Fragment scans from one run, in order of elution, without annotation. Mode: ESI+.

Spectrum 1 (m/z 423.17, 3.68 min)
MZ <- c(406.153, 405.123, 343.117, 407.135, 405.171, 93.070, 389.125, 95.049, 107.086, 359.152, 388.144, 297.112, 83.049, 95.086, 211.112, 359.115, 387.148, 191.107, 201.091, 213.092, 121.065, 360.114)
height <- c(100, 62, 60, 57, 53, 46, 45, 45, 44, 44, 43, 42, 42, 41, 40, 40, 39, 37, 36, 36, 35, 35)

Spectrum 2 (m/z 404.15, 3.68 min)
MZ <- c(369.116, 305.102, 387.155, 323.112, 351.108, 109.065, 175.076, 189.091, 333.096, 99.044, 351.145, 259.097, 173.096, 215.107, 119.086, 105.070, 201.091, 121.065, 95.049, 231.102, 87.044, 245.080)
height <- c(100, 88, 87, 85, 75, 56, 50, 50, 49, 41, 41, 41, 41, 40, 40, 39, 39, 39, 38, 38, 37, 37)

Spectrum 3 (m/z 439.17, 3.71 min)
MZ <- c(405.110, 422.146, 405.167, 421.157, 359.112, 423.121, 359.149, 341.140, 227.107, 377.124, 315.122, 241.122, 313.105, 387.145, 331.118, 387.108, 404.135, 297.111, 111.044, 243.101, 403.140, 375.147)
height <- c(100, 83, 75, 69, 64, 60, 53, 50, 49, 49, 48, 47, 45, 45, 45, 43, 43, 42, 42, 41, 40, 40)

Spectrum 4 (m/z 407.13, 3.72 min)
MZ <- c(407.134, 389.123, 390.113, 390.165, 391.144, 362.124, 95.049, 345.136, 373.130, 361.131, 109.065, 157.101, 189.091, 283.098, 301.107, 344.117, 343.119, 315.123, 269.118, 297.111, 107.086, 371.116)
height <- c(100, 32, 28, 26, 18, 17, 16, 15, 15, 14, 14, 14, 14, 14, 13, 13, 12, 12, 12, 11, 11, 11)

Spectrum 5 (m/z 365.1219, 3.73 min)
MZ <- c(365.123, 348.148, 347.112, 347.159, 348.105, 319.121, 320.114, 349.137, 333.144, 301.110, 302.105, 185.097, 213.091, 303.128, 321.145, 227.107, 320.151, 95.049, 199.076, 203.107, 199.112, 301.144)
height <- c(100, 34, 31, 24, 24, 21, 20, 19, 19, 18, 18, 17, 16, 15, 15, 14, 14, 14, 14, 14, 14, 14)

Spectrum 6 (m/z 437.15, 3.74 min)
MZ <- c(419.136, 403.143, 420.130, 420.179, 373.129, 421.156, 355.117, 267.101, 391.142, 83.049, 402.162, 311.127, 401.125, 95.049, 374.127, 327.122, 213.092, 285.113, 375.146, 175.075, 185.096, 151.075)
height <- c(100, 94, 92, 90, 84, 82, 69, 65, 65, 64, 63, 63, 62, 59, 59, 58, 56, 56, 55, 55, 54, 53)

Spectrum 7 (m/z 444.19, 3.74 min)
MZ <- c(391.142, 363.147, 409.156, 363.104, 345.134, 373.126, 381.113, 189.091, 285.112, 317.101, 409.109, 391.100, 303.122, 215.107, 163.076, 345.097, 229.086, 317.139, 327.122, 299.128, 173.096, 335.112)
height <- c(100, 89, 89, 82, 69, 59, 58, 49, 48, 47, 45, 45, 44, 43, 43, 42, 42, 41, 40, 39, 39, 38)

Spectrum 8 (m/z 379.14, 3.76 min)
MZ <- c(379.140, 361.132, 362.123, 315.123, 316.121, 334.129, 255.102, 269.118, 157.102, 362.170, 333.136, 227.107, 317.143, 347.123, 287.129, 363.150, 344.116, 185.096, 345.135, 215.107, 210.076, 245.117)
height <- c(100, 36, 36, 27, 20, 19, 19, 19, 18, 17, 17, 16, 16, 16, 15, 15, 14, 13, 13, 13, 13, 13)

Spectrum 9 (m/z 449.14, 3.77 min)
MZ <- c(449.139, 432.132, 447.347, 431.135, 432.175, 95.049, 414.161, 431.184, 109.065, 125.060, 163.075, 111.044, 113.060, 153.054, 121.065, 413.121, 141.055, 147.080, 241.085, 203.106, 159.080, 433.158)
height <- c(100, 23, 22, 22, 22, 21, 20, 19, 18, 18, 17, 17, 16, 15, 15, 13, 10, 10, 10, 10, 10, 10)

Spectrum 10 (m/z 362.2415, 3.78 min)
MZ <- c(362.240, 345.140, 299.132, 317.144, 331.127, 345.098, 271.133, 157.101, 217.086, 327.108, 135.080, 229.122, 95.049, 281.102, 309.097, 173.096, 183.116, 211.111, 143.085, 344.152, 253.122, 109.065)
height <- c(100, 5, 2, 2, 2, 2, 2, 2, 2, 2, 2, 2, 2, 2, 2, 1, 1, 1, 1, 1, 1, 1)

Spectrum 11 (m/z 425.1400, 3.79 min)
MZ <- c(425.136, 391.141, 407.132, 363.145, 345.135, 361.130, 373.129, 408.130, 327.123, 299.126, 343.119, 409.157, 269.116, 362.124, 255.103, 253.122, 301.107, 389.122, 95.049, 408.171, 391.101, 390.122)
height <- c(100, 87, 70, 55, 53, 52, 50, 50, 46, 46, 44, 44, 39, 36, 35, 35, 35, 34, 34, 33, 32, 32)

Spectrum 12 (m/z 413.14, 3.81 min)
MZ <- c(379.142, 361.128, 333.133, 315.122, 287.128, 397.154, 379.095, 173.096, 259.096, 351.146, 333.096, 351.105, 273.112, 343.117, 289.107, 349.130, 201.090, 271.131, 95.049, 269.117, 396.124, 378.118)
height <- c(100, 76, 76, 64, 50, 49, 46, 40, 39, 39, 37, 33, 32, 32, 31, 31, 31, 31, 31, 31, 30, 30)

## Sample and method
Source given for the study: environmental samples
Instrument: Q Exactive
Preparation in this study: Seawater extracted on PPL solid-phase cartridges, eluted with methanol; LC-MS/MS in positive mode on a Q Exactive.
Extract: PPL solid-phase extraction
Method: positive mode
Material: seawater dissolved organic matter
Study: Marine DOM Hawaii K-Bay Survey
Keywords: DOM, K-Bay, Hawaii, Environmental Metabolomics
